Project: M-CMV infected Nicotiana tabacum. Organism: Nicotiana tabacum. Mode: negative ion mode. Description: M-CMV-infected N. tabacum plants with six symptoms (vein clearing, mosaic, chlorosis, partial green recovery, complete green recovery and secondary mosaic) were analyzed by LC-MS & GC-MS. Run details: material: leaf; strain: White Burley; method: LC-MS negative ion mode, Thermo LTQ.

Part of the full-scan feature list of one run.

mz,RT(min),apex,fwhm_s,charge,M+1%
201.1,3.96,2.7e3,2,-,-
803.3,3.96,2.3e3,2,-,-
249.1,3.96,1.8e3,5,-,-
463.3,3.96,1.6e3,3,-,-
342.4,3.96,1.4e3,5,-,-
626.4,3.96,1.1e3,4,-,-
517.3,3.97,3.9e3,2,1,44
577.8,3.97,2.0e3,3,-,-
515.4,3.97,1.3e3,3,-,-
387.2,3.97,1.2e3,2,-,-
468.5,3.97,1.2e3,5,-,-
541.4,3.97,1.0e3,4,-,-
364.7,3.97,1.0e3,8,-,-
236.2,3.97,9.2e2,4,-,-
247.1,3.97,8.1e2,17,-,-
601.5,3.98,1.3e3,2,-,-
578.5,3.98,9.8e2,4,-,-
993.4,3.98,9.3e2,3,1,87
400.6,3.98,9.1e2,4,-,-
317.6,3.98,8.4e2,9,-,-
837.4,3.99,3.0e3,2,1,51
389.2,3.99,1.5e3,2,-,-
375.2,3.99,1.1e3,3,-,-
786.5,3.99,1.1e3,2,1,54
549.4,3.99,8.9e2,10,1,53
579.4,3.99,7.9e2,13,-,-
286.3,3.99,7.6e2,5,-,-
409.4,3.99,2.0e3,4,-,-
536.4,3.99,1.4e3,2,-,-
258.8,3.99,1.1e3,4,-,-
391.3,3.99,1.1e3,6,-,-
359.3,3.99,8.7e2,5,-,-
597.4,3.99,8.3e2,15,-,-
489.3,4.00,3.4e3,3,1,48
841.4,4.00,2.2e3,3,1,62
533.3,4.00,1.6e3,4,-,-
409.1,4.00,1.5e3,3,-,-
863.3,4.00,1.4e3,2,1,46
846.2,4.00,1.0e3,11,-,-
879.3,4.00,7.5e2,4,-,-
469.8,4.00,7.4e2,4,-,-
328.6,4.01,8.7e2,8,-,-
265.2,4.02,2.6e3,2,-,-
401.1,4.02,1.2e3,8,-,-
275.0,4.02,9.2e2,17,-,-
634.5,4.03,2.7e3,4,1,48
889.2,4.03,2.6e3,1,1,65
415.2,4.03,1.9e3,2,1,40
543.2,4.03,1.8e3,3,-,-
563.3,4.03,1.7e3,4,-,-
310.3,4.03,1.7e3,4,-,-
501.5,4.03,1.1e3,4,-,-
486.8,4.03,9.3e2,4,-,-
542.5,4.03,2.7e3,3,-,-
222.3,4.03,1.7e3,6,-,-
849.5,4.03,1.4e3,4,-,-
485.1,4.03,1.3e3,2,-,-
393.2,4.03,1.1e3,3,-,-
484.6,4.03,9.7e2,4,-,-
407.3,4.03,9.0e2,6,-,-
537.7,4.03,8.8e2,5,-,-
312.1,4.03,8.3e2,3,-,-
477.5,4.03,8.1e2,7,-,-
762.9,4.03,7.7e2,5,-,-
228.7,4.04,3.5e3,3,-,-
451.2,4.04,1.8e3,3,-,-
498.7,4.04,1.0e3,4,-,-
681.5,4.04,8.3e2,7,-,-
395.2,4.05,5.1e3,2,1,22
474.5,4.05,3.6e3,3,1,25
491.3,4.05,2.2e3,4,1,35
608.4,4.05,1.6e3,2,-,-
406.3,4.05,1.1e3,2,-,-
568.2,4.05,8.5e2,3,-,-
520.6,4.05,7.5e2,8,-,-
517.4,4.06,3.1e3,3,1,29
577.4,4.06,2.7e3,2,-,-
743.3,4.06,2.3e3,2,-,-
606.7,4.06,1.1e3,3,-,-
564.5,4.07,1.4e3,5,-,-
838.5,4.07,1.4e3,3,-,-
315.1,4.07,1.1e3,6,-,-
266.4,4.07,1.1e3,4,-,-
565.4,4.07,9.4e2,1,-,-
967.4,4.07,8.0e2,4,1,71
399.3,4.07,7.7e2,12,-,-
837.5,4.07,1.5e3,2,-,-
564.3,4.07,1.5e3,7,-,-
348.4,4.07,1.2e3,3,-,-
285.3,4.07,1.2e3,4,-,-
453.1,4.07,1.1e3,3,-,-
770.5,4.07,8.4e2,10,-,-
454.3,4.07,8.3e2,7,-,-
324.3,4.07,8.3e2,3,-,-
456.1,4.07,7.6e2,6,-,-
562.7,4.07,7.3e2,4,-,-
250.3,4.08,2.4e3,8,-,-
651.5,4.08,1.2e3,3,-,-
303.4,4.08,7.5e2,6,-,-
323.2,4.09,2.1e3,3,-,-
357.0,4.09,1.2e3,7,-,-
282.2,4.09,1.2e3,5,-,-
541.4,4.09,1.0e3,4,-,-
769.5,4.09,9.0e2,5,-,-
847.3,4.09,8.5e2,7,-,-
715.2,4.10,1.6e3,10,-,-
421.2,4.10,9.3e2,4,-,-
476.5,4.10,7.3e2,3,-,-
272.8,4.11,1.6e3,9,-,-
267.2,4.11,1.3e3,5,-,-
831.5,4.11,8.3e2,8,-,-
339.1,4.11,8.0e2,7,-,-
874.2,4.12,2.5e3,1,-,-
334.7,4.12,1.1e3,10,-,-
417.2,4.12,8.8e2,8,-,-
210.2,4.12,8.4e2,6,-,-
264.3,4.12,1.6e3,6,-,-
994.2,4.12,1.5e3,2,-,-
823.5,4.12,9.2e2,4,-,-
623.4,4.12,9.1e2,5,-,-
540.6,4.12,7.4e2,2,-,-
461.3,4.12,7.3e2,9,-,-
177.0,4.13,3.6e3,10,-,-
636.6,4.13,8.7e2,5,-,-
263.1,4.14,3.0e3,2,-,-
587.1,4.14,2.5e3,2,1,26
713.5,4.14,9.2e2,5,-,-
509.3,4.14,9.2e2,3,-,-
252.8,4.14,8.8e2,3,-,-
851.5,4.14,8.8e2,3,-,-
258.3,4.14,7.7e2,4,-,-
527.1,4.14,7.4e2,6,-,-
325.2,4.15,4.0e3,3,-,-
739.4,4.15,1.1e3,4,-,-
809.3,4.15,1.1e3,4,-,-
712.5,4.15,8.9e2,4,-,-
504.6,4.15,8.1e2,11,-,-
462.9,4.15,1.1e3,5,-,-
311.3,4.15,1.0e3,3,-,-
313.2,4.15,9.2e2,2,-,-
938.6,4.15,8.8e2,2,-,-
661.1,4.15,8.3e2,2,-,-
140.1,4.15,7.9e2,13,-,-
543.5,4.15,7.9e2,2,-,-
584.3,4.15,7.9e2,3,-,-
837.4,4.15,7.7e2,3,-,-
391.1,4.15,7.7e2,3,-,-
705.5,4.15,7.5e2,9,-,-
377.3,4.15,7.3e2,3,-,-
372.2,4.15,7.3e2,4,-,-
607.4,4.16,1.9e3,2,-,-
533.5,4.16,1.3e3,3,-,-
570.0,4.16,1.1e3,5,-,-
731.3,4.16,1.0e3,9,-,-
306.7,4.16,9.8e2,3,-,-
819.6,4.16,9.0e2,3,-,-
106.3,4.17,4.5e3,6,-,-
204.0,4.17,4.3e3,2,-,-
410.7,4.17,4.2e3,4,-,-
318.6,4.17,3.8e3,2,-,-
733.2,4.17,2.7e3,2,-,-
220.3,4.17,1.6e3,7,-,-
252.0,4.17,1.5e3,3,-,-
218.2,4.17,1.5e3,3,-,-
586.2,4.17,1.3e3,6,-,-
314.5,4.17,1.2e3,6,-,-
628.8,4.17,1.1e3,7,-,-
510.7,4.17,1.1e3,8,-,-
455.0,4.17,1.0e3,5,-,-
972.6,4.17,1.0e3,2,-,-
852.1,4.17,9.6e2,6,-,-
883.4,4.17,9.3e2,5,-,-
721.3,4.17,9.0e2,6,-,-
664.0,4.17,8.8e2,3,-,-
767.6,4.17,7.7e2,4,-,-
317.4,4.18,5.2e3,3,-,-
365.2,4.18,4.4e3,2,-,-
804.6,4.18,3.5e3,4,-,-
389.0,4.18,2.3e3,5,-,-
732.9,4.18,1.7e3,5,-,-
217.9,4.18,1.4e3,3,-,-
700.3,4.18,1.3e3,4,-,-
510.3,4.18,1.2e3,5,-,-
426.8,4.18,1.0e3,4,-,-
538.7,4.18,9.4e2,13,-,-
647.4,4.18,7.5e2,4,-,-
691.4,4.18,7.5e2,9,-,-
411.1,4.18,3.5e3,2,-,-
432.9,4.18,3.4e3,2,1,25
341.0,4.18,2.3e3,2,-,-
390.4,4.18,2.3e3,2,-,-
412.1,4.18,2.1e3,2,-,-
410.4,4.18,1.5e3,3,-,-
699.5,4.18,1.4e3,3,-,-
425.2,4.18,1.3e3,6,-,-
847.7,4.18,1.2e3,3,-,-
387.2,4.18,1.2e3,4,-,-
516.6,4.18,1.1e3,4,-,-
392.6,4.18,1.0e3,4,-,-
722.9,4.18,1.0e3,5,-,-
